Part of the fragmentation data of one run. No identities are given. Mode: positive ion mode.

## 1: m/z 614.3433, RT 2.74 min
89.0580  26
124.0799  12
133.0849  95
144.0758  42
146.0916  11
166.0889  23
177.1117  100
188.1045  40
210.1163  16
221.1375  20
232.1325  10
243.1216  8
277.0943  8
393.2133  11
437.2332  11
525.2897  15
569.3087  10
614.3441  26

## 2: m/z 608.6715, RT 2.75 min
89.0582  32
102.0658  10
113.0578  8
124.0805  12
131.0692  9
133.0842  100
144.0737  9
146.0915  8
177.0536  7
177.1133  62
178.1131  7
188.1095  7
221.1366  21
283.1724  14
287.1422  8
309.1945  8
330.0959  8
375.1984  7

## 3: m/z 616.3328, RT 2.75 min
89.0584  16
102.0669  9
124.0793  14
133.0848  100
144.0749  21
146.0924  10
166.0894  11
177.1126  62
188.1037  13
210.1171  8
221.1368  23
283.1771  13
309.1872  9
349.1850  7
393.2122  10
525.2899  7
613.3514  7
616.3397  12

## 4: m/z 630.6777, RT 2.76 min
89.0585  23
102.0665  12
133.0847  100
144.0763  14
177.0533  27
177.1111  74
178.1109  10
188.1026  24
204.0696  10
221.1369  22
265.1525  10
287.1460  10
437.2317  13
525.2831  10
569.3110  12
578.4095  10
613.3378  11
630.6857  27

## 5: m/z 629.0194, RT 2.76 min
89.0575  27
121.0633  19
133.0847  100
134.0875  12
144.0758  21
146.0897  26
177.0542  28
177.1105  79
188.1021  15
201.0536  25
202.0587  16
221.1382  41
283.1701  13
349.1841  14
375.1947  13
437.2370  17
489.1721  25
525.2878  22

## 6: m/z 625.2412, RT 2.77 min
393.9706  4
475.9932  3
477.9892  5
540.0056  15
541.0084  5
558.0170  5
622.0289  100
623.0316  32

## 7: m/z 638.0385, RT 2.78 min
87.0423  8
89.0576  31
113.0577  8
121.0627  11
124.0778  10
133.0848  100
134.0875  8
144.0736  10
177.1122  51
196.0870  7
221.1465  12
239.1435  7
287.1415  8
293.0870  8
351.0861  14
489.1622  13
582.0181  9
602.0151  18

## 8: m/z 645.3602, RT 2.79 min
89.0560  34
117.0915  13
121.0641  10
133.0860  100
134.0925  11
147.0432  21
177.0517  22
177.1095  56
201.0510  11
210.1146  10
221.1378  33
283.1794  10
325.1063  27
349.1857  25
393.2109  19
437.2307  10
462.1868  13
481.2575  9

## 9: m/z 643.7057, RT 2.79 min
121.0640  12
133.0840  45
147.0452  11
162.0559  12
177.0569  19
177.1120  39
201.0548  20
221.1370  20
293.0812  15
307.0950  20
308.1068  10
325.1071  100
326.1094  21
351.0879  31
380.1118  15
462.1919  31
463.1960  12
602.0262  24

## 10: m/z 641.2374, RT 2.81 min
121.0629  8
201.0529  12
265.0835  12
270.1128  4
293.0803  20
294.0804  6
297.1130  5
307.0956  33
308.0982  6
323.0898  7
325.1066  100
326.1110  18
351.0861  50
352.0889  11
380.1151  5
460.1725  5
462.1897  8
486.1546  4

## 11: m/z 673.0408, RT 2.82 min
89.0604  10
122.0719  10
133.0839  29
147.1170  9
177.0554  100
177.1121  22
178.0565  11
201.0511  12
221.1379  17
283.1645  8
293.0786  10
307.0984  9
325.1070  48
326.1081  23
351.0847  29
492.1975  12
602.0168  9
622.0349  13

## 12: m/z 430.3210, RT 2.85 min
91.0524  19
112.0731  30
145.0984  35
146.1039  20
147.1159  29
161.1290  19
211.1468  41
251.1770  46
269.1877  87
270.1911  28
271.1718  31
273.2226  39
410.3045  44
411.3085  38
412.3203  100
413.3238  29
414.3337  55
415.3335  18

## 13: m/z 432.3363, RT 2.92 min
105.0664  4
112.0753  17
140.1061  6
142.1221  5
147.1159  6
161.1327  14
255.2090  8
271.2036  15
273.2231  14
398.3427  4
412.3197  12
413.3236  9
414.3368  100
415.3400  32
416.3487  20
417.3616  4
430.3390  6
432.3419  6

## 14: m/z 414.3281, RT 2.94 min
107.0802  33
112.0713  88
113.0764  38
124.1086  28
137.0600  32
147.1135  21
148.1221  29
161.1296  100
171.0470  25
187.1463  22
189.1607  22
253.1890  40
255.2147  44
273.2216  60
339.2199  28
367.1790  27
396.3266  37
398.3379  31

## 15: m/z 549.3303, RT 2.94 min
136.1114  4
147.0401  4
166.0847  5
178.0852  4
241.1677  3
257.1679  6
281.1530  3
299.1170  3
299.1741  33
300.1780  13
301.1909  100
302.1929  22
327.1100  3
424.2588  90
425.2607  24
426.2748  65
427.2809  14
428.2836  3

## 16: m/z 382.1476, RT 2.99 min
182.0492  100
183.0500  6
184.0449  5
194.0486  25
250.1116  45
251.1158  4

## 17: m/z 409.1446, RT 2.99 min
165.0090  29
170.0608  50
176.0326  15
206.0365  70
208.0297  28
208.0596  100
220.0516  79
222.0497  19
238.0617  37
240.0592  15
248.0480  18
260.0497  29
288.0450  16
294.0892  16
303.0902  23
334.0860  46
336.0814  18
377.1245  21

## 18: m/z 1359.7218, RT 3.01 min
173.1319  11
187.1469  18
201.1620  22
203.1791  23
235.1331  29
391.3000  27
419.2946  18
435.2896  18
437.3040  100
438.3097  32
439.3221  14
453.3008  34
455.3157  50
456.3196  16
465.3011  15
481.2946  24
483.3129  14
499.3021  16

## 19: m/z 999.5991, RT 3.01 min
173.1324  30
187.1466  51
191.1422  23
191.1794  19
201.1639  64
203.1782  34
235.1316  69
391.2985  41
392.2994  21
409.3059  27
419.2944  23
435.2866  27
437.3063  100
438.3076  28
453.3008  28
455.3132  58
456.3156  20
481.2938  45

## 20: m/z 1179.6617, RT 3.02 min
187.1466  35
201.1619  22
391.2985  47
409.3136  38
419.2971  36
435.2867  37
437.3033  90
438.3075  31
451.2828  18
453.3002  53
455.3150  100
456.3180  20
469.2964  17
471.3131  25
473.3232  17
481.2948  40
482.2982  17
499.3023  22

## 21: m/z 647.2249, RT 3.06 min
80.0517  39
84.0488  37
121.0636  51
137.0619  51
147.0427  37
164.0676  46
201.1304  37
237.0745  43
253.0686  49
267.1161  59
267.1566  47
271.1196  41
311.1182  57
484.1653  84
500.3494  45
644.0442  38
645.2991  39
645.3577  100

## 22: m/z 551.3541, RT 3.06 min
94.0239  5
121.0664  9
151.0453  6
177.0520  9
180.0933  5
195.1003  6
291.1702  5
299.1754  48
300.1820  69
301.1898  87
302.1894  13
303.1819  5
424.2571  11
425.2563  17
426.2762  100
427.2765  27
549.3380  13
551.3571  38

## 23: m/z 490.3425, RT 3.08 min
119.0805  13
121.0652  15
147.1171  8
156.1011  8
161.1041  9
161.1308  16
185.1321  9
255.2097  25
256.2097  9
273.2213  77
274.2238  17
383.2943  27
412.3183  41
413.3284  12
430.3298  100
431.3380  34
432.3339  10
472.3413  20

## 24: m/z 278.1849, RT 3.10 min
91.0526  22
105.0683  40
115.0531  12
117.0685  44
129.0685  17
155.0846  29
178.0767  29
179.0844  35
191.0846  100
192.0903  27
193.0996  14
203.0850  34
204.0923  33
205.1000  59
217.1006  13
218.1083  62
219.1115  13
233.1325  58

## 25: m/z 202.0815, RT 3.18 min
91.0528  6
103.0526  25
104.0558  3
115.0528  30
116.0560  3
117.0681  53
118.0691  8
127.0523  23
128.0574  6
145.0633  100
146.0667  14
155.0595  69
156.0592  4

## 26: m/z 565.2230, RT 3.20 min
121.0639  11
147.0419  6
164.0697  4
171.0425  9
219.0805  7
223.0751  8
235.0757  3
237.0890  9
247.0754  28
248.0796  4
263.0692  23
264.0743  5
265.0855  100
266.0882  20
291.0644  47
292.0702  9
402.1716  12

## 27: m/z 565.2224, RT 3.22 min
121.0639  13
147.0446  8
164.0723  4
171.0438  8
219.0795  7
223.0742  6
237.0901  10
247.0746  23
248.0794  5
263.0701  23
265.0849  100
266.0896  22
291.0648  58
292.0682  10
402.1697  12
428.1497  3

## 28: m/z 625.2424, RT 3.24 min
201.0538  6
265.0855  6
293.0807  12
307.0965  20
308.0988  4
325.1064  54
326.1103  12
351.0856  33
352.0889  7
393.9708  4
462.1898  8
475.9931  4
477.9898  6
540.0064  16
541.0094  5
558.0156  6
622.0289  100
623.0312  34

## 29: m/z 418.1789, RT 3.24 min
119.0501  3
130.0641  27
159.1134  3
161.1301  5
197.1384  4
244.0948  100
245.0986  17
256.2199  4
274.1050  6
287.1094  4
288.1236  3
289.1303  47
290.1311  11
295.1420  6
400.3566  3
416.3506  6

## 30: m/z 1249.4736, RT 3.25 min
130.0628  5
260.0873  4
293.0768  8
307.0897  6
325.1079  83
326.1049  21
327.1249  4
351.0852  35
352.0899  14
462.1892  57
463.1910  15
464.1896  4
488.1705  15
489.1775  5
625.2542  100
626.1459  4
626.2548  28
627.2676  4

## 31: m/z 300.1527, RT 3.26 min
103.0502  7
115.0526  9
131.0448  8
138.0894  7
141.0689  67
142.0718  11
149.0610  6
152.1059  6
159.0803  5
164.1067  5
169.0630  100
170.0689  12
173.0556  5
187.0722  11
188.0816  8
197.0597  20
198.0642  7
215.0676  37

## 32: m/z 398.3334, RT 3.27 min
115.9581  7
133.9716  5
373.9625  8
396.3269  100

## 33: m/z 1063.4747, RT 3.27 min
115.0359  6
127.0354  4
133.0480  3
145.0474  11
163.0608  10
295.1009  14
325.1083  9
331.2288  14
332.2269  3
427.2785  12
445.2936  100
446.3002  28
447.3037  5
607.3436  10

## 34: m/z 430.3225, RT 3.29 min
126.1295  9
137.0547  5
140.1043  6
143.0788  5
159.1132  11
161.1336  5
172.1230  6
177.0940  6
181.1201  5
189.1313  5
202.1074  5
255.2048  5
273.2219  11
287.1977  100
288.2035  33
412.3192  77
413.3237  20
414.3137  7

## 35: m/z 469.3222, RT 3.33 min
119.0831  67
121.1010  50
123.1173  34
133.0987  53
145.0984  58
159.1155  62
173.1315  82
175.1489  36
185.1324  80
187.1469  100
189.1644  46
199.1470  92
201.1642  100
203.1414  44
213.1634  44
219.1741  33
405.3142  66
406.3132  34

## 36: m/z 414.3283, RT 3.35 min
109.0996  9
121.0996  12
126.1267  11
133.1001  13
145.1004  13
147.1155  22
157.0997  32
159.1165  25
171.1162  11
175.1100  20
211.1487  8
253.1944  100
254.1976  21
271.2054  58
272.2094  11
396.3251  90
397.3287  30
412.3196  8

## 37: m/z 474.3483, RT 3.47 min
131.0831  6
147.1172  7
149.0954  19
159.1157  7
161.1321  31
162.1326  7
163.1089  10
255.2104  25
256.2152  6
273.2211  100
274.2234  16
385.3104  21
386.3139  5
396.3256  17
397.3221  6
414.3358  82
415.3387  27
456.3484  7

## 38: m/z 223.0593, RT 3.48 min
118.9948  5
133.0149  5
151.0185  5
169.0346  18
171.0152  8
189.0216  4
191.0004  80
192.0011  17
192.9964  7
194.9966  4
196.9740  8
198.9911  6
207.0321  65
208.0329  25
209.0104  100
210.0114  19
211.0098  8
214.9842  10

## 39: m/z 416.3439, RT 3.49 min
114.0904  8
124.1108  8
126.1264  10
133.1001  6
135.1156  5
145.1001  7
147.1158  18
159.1158  12
161.1316  100
162.1349  13
163.1105  6
173.1322  8
255.2101  72
256.2139  13
273.2208  94
274.2246  18
398.3412  89
399.3437  26

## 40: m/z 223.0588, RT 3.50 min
133.0136  4
151.0232  4
162.9696  3
164.9863  4
169.0336  17
171.0161  5
189.0157  5
191.0001  85
192.0011  6
192.9974  8
196.9730  8
198.9931  4
207.0320  55
208.0315  13
209.0108  100
210.0123  13
211.0124  8
214.9842  10

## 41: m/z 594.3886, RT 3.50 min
84.0761  7
93.0682  6
107.0829  7
135.1153  13
144.1006  27
145.1045  6
147.1176  8
149.1271  6
175.1483  6
179.0651  5
215.1711  6
288.1429  6
304.1383  37
305.1413  7
306.1536  100
307.1604  23
319.0597  6
365.2342  7

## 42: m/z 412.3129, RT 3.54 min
93.0684  10
107.0471  12
107.0837  11
114.0866  13
121.0626  11
124.1067  14
126.1266  19
147.0798  21
147.1164  11
149.1310  47
159.0785  15
161.1309  23
269.1899  86
270.1927  19
271.1930  11
394.3106  100
395.3125  39
396.3127  10

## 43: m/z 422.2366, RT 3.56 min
130.0641  100
131.0683  6
145.0995  4
150.0925  6
159.1167  9
168.0993  45
169.1028  4
173.1324  5
180.1012  36
181.1064  7
213.1601  6
253.1958  8
255.2159  4
258.0324  7
286.0269  22
288.0125  8
293.1830  7
385.3066  6

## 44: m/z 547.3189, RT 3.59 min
255.1497  41
256.1496  7
422.2433  100
423.2468  27
547.3244  16

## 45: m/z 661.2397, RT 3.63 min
136.0785  3
145.1027  5
165.0503  3
253.1404  3
324.1845  4
531.2447  3
559.2208  20
560.2274  11
561.2330  6
587.2194  13
588.2090  6
589.2108  5
602.0314  3
618.2343  7
619.2394  100
620.2422  49
621.2361  16
622.2374  4

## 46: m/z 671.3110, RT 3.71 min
135.0788  8
137.0890  6
156.0368  7
173.0840  7
275.0573  6
297.1265  8
305.0987  6
344.1556  10
344.6534  6
347.0987  9
365.1036  12
367.1676  8
383.2221  8
414.3340  10
421.1437  6
509.2732  100
510.2737  28
597.2839  8

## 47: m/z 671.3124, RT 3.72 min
123.0402  11
207.0309  11
215.1063  12
239.1275  13
243.9317  9
255.0594  12
339.2487  10
344.1045  10
344.1462  12
347.0959  12
365.1086  19
407.1696  11
416.3440  22
509.2039  9
509.2753  100
510.2886  28
511.2834  18
597.2811  12

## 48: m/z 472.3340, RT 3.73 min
131.0838  7
135.1176  4
140.1088  5
145.1008  7
147.1164  5
149.0952  17
161.0948  4
161.1303  33
189.1638  4
253.1947  5
271.2061  100
272.2071  16
383.2894  12
394.3100  10
395.3112  5
412.3202  81
413.3256  26
454.3308  11

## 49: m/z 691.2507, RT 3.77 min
471.1036  9
539.9944  3
589.2021  3
600.2129  4
601.2256  11
602.0301  4
602.2267  4
613.2281  3
615.2302  3
617.2253  5
631.2467  4
632.2500  7
633.2535  3
634.2365  3
676.2358  8
677.2368  5
678.2366  3
691.2599  100

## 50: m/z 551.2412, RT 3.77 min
107.0845  9
121.1015  6
131.0854  6
135.1149  15
145.1003  9
147.1167  8
149.1297  23
159.1151  18
173.1309  17
205.1935  8
215.1778  80
216.1823  9
233.1902  100
234.1928  15
251.2007  6
307.2321  8
325.2346  19
326.2357  5

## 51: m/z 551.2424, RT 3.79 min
121.1002  18
123.1171  11
133.0998  11
135.1155  32
145.1008  8
147.1158  10
149.1315  20
159.1152  16
161.1319  8
173.1315  18
187.1462  10
189.1646  9
205.1928  13
215.1806  75
216.1810  13
233.1899  100
234.1926  17
325.2326  21

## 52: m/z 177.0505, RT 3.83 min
93.0332  7
121.0307  41
149.0222  100
150.0269  11

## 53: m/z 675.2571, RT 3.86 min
123.0826  4
214.1782  6
215.1824  5
339.2263  4
363.0832  4
472.1735  5
545.2414  5
573.2325  18
575.2457  6
601.2342  12
602.2264  4
603.2204  5
632.2487  4
633.2544  100
634.2563  35
635.2445  11
672.3255  4
675.2664  19

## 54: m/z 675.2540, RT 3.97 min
495.1642  8
496.1693  6
497.1893  5
498.1867  7
555.1873  31
556.1932  16
557.1941  11
573.2004  14
617.2213  16
643.2402  23
644.2501  32
645.2453  25
646.2452  7
657.2562  8
660.2435  100
661.2460  54
662.2407  24
663.2484  6

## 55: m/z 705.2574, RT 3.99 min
84.0796  30
97.1017  33
245.1521  47
400.1306  56
525.1759  39
559.2526  30
614.2365  76
615.2432  85
631.2616  38
643.9999  37
646.2590  72
647.2587  100
674.2553  53
675.2662  36
690.2490  52
691.2637  49
696.8621  32
703.4019  33

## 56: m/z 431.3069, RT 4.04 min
105.0720  7
119.0859  8
133.0640  100
134.0661  12
151.0786  5
159.1153  6
173.1282  8
211.1479  6
253.1942  31
254.2015  6
255.2119  7
271.2032  39
272.2098  13
273.2213  7
281.2242  7
289.2156  11
299.2367  7
413.3044  7

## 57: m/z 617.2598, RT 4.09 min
107.0864  5
203.0533  8
283.0190  100
284.0217  5
331.9562  3
335.2550  37
336.2589  13
337.2682  3
393.9715  3
475.9893  5
478.0066  4
540.0051  7
558.0192  5

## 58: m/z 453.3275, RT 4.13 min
107.0846  18
109.1009  17
119.0840  29
121.0995  23
133.1004  33
145.0996  24
147.1147  16
149.1304  19
159.1149  40
173.1304  23
187.1476  33
189.1629  69
201.1628  100
203.1799  20
213.1645  20
215.1790  41
219.1736  39
407.3312  28

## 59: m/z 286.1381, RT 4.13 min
115.0528  23
135.0432  29
143.0483  20
151.0990  4
159.0431  5
171.0439  23
173.0590  9
201.0540  100
202.0569  13

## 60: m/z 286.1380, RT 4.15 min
115.0528  26
135.0430  27
136.0462  3
143.0484  24
159.0427  4
171.0435  27
172.0464  4
173.0597  9
201.0539  100
202.0574  12

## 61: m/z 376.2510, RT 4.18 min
126.0542  9
161.1318  4
191.1200  4
208.1437  10
209.1285  65
210.1129  5
210.1313  5
218.1296  24
219.1127  8
274.1932  4
275.1747  30
276.1765  5
292.2010  71
293.1860  38
294.1900  7
302.1850  100
303.1890  13
358.2481  7

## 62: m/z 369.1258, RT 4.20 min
117.0314  11
137.0574  6
145.0277  72
146.0302  8
149.0588  6
151.0750  5
161.0587  14
177.0538  100
178.0587  7
219.0647  4
221.0597  7
225.0903  11
253.0863  20
254.0925  5
285.1145  7
286.1176  4

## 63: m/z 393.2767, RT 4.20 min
209.1298  13
275.1789  4
292.2005  18
293.2005  8
294.1900  4
302.1871  13
376.2579  100
377.2584  23

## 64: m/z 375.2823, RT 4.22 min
109.0996  50
119.0816  35
121.0989  45
135.1161  38
159.1211  41
161.1325  48
173.1342  43
189.1610  34
209.1290  70
218.1309  37
229.1599  35
275.1704  48
292.2021  100
293.1858  58
302.1890  88
321.2597  35
339.2681  59
357.2797  46

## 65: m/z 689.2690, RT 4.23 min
263.1234  10
497.1733  12
539.9950  7
555.1893  26
556.1971  22
557.2015  10
573.1985  11
615.2412  7
630.2568  6
631.2327  16
657.2551  15
658.2626  24
659.2601  16
661.2643  8
671.2669  12
674.2625  100
675.2633  41
676.2598  34

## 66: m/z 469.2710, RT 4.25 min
93.0691  39
95.0839  22
97.0270  62
101.0214  18
107.0838  38
109.0992  25
121.0994  53
127.0386  34
131.0846  21
133.1006  22
135.1154  39
145.1007  24
149.1304  21
159.1170  19
215.1797  31
233.1921  22
307.2267  100
308.2283  22

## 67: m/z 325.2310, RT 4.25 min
91.0529  52
93.0690  85
95.0846  52
105.0679  50
107.0836  83
109.0992  56
119.0835  38
121.1002  87
131.0839  87
133.0990  40
135.1159  71
145.1006  60
147.1167  29
149.1303  37
159.1163  58
173.1309  44
215.1789  100
233.1898  59

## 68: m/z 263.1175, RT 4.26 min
91.0534  9
93.0695  12
97.0262  11
98.9734  36
109.0266  7
112.9897  19
116.9839  7
119.0843  9
128.9841  10
131.0004  95
149.0112  100
167.0220  34
177.0055  11
189.0075  6
191.0244  11
203.0233  14
217.0387  8
233.0354  6

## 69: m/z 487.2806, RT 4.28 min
93.0683  23
95.0812  20
105.0688  20
107.0843  24
109.1002  23
119.0830  21
121.0998  57
133.1006  29
135.1161  68
145.0999  30
147.1151  19
149.1314  43
159.1167  41
173.1312  50
205.1965  19
215.1783  95
233.1897  100
307.2258  23

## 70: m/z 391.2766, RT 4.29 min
133.0993  12
145.1005  67
147.1158  19
149.1304  23
159.1153  21
173.1323  12
185.1319  14
187.1482  15
199.1471  43
201.1621  24
213.1633  28
215.1794  29
227.1794  19
309.2562  100
310.2599  20
319.2429  14
337.2509  22
355.2638  38

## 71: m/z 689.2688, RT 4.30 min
497.1816  13
498.1873  8
499.1833  5
556.1929  13
557.1998  13
558.2014  8
630.2296  8
631.2331  5
644.2422  8
657.2546  53
658.2613  100
659.2646  55
660.2632  23
661.2661  6
671.2698  52
672.2716  30
673.2741  17
674.2708  5

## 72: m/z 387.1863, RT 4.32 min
105.0716  6
109.0635  6
115.0857  13
131.0560  5
149.0932  5
175.0139  100
176.0163  8
177.0938  6
227.0443  11
227.1470  5
231.0759  12
243.0766  10
275.0658  14
331.1298  18
332.1324  6

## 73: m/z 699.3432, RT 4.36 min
228.0590  7
277.1359  10
293.0520  7
321.0515  5
335.2627  6
347.0860  6
358.1649  40
358.6630  19
359.1677  6
365.1039  11
421.1319  8
537.3044  100
538.3121  33
539.3153  4
697.3596  6

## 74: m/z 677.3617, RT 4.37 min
109.0996  7
121.0995  8
123.1148  6
135.1151  10
147.1159  5
149.1317  11
159.1163  7
161.1312  5
163.1469  8
173.1320  10
187.1467  8
243.2102  24
261.2208  100
262.2242  19
279.2317  6
335.2571  24
336.2604  6
353.2678  20

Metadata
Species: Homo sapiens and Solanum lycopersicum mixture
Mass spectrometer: maXis
This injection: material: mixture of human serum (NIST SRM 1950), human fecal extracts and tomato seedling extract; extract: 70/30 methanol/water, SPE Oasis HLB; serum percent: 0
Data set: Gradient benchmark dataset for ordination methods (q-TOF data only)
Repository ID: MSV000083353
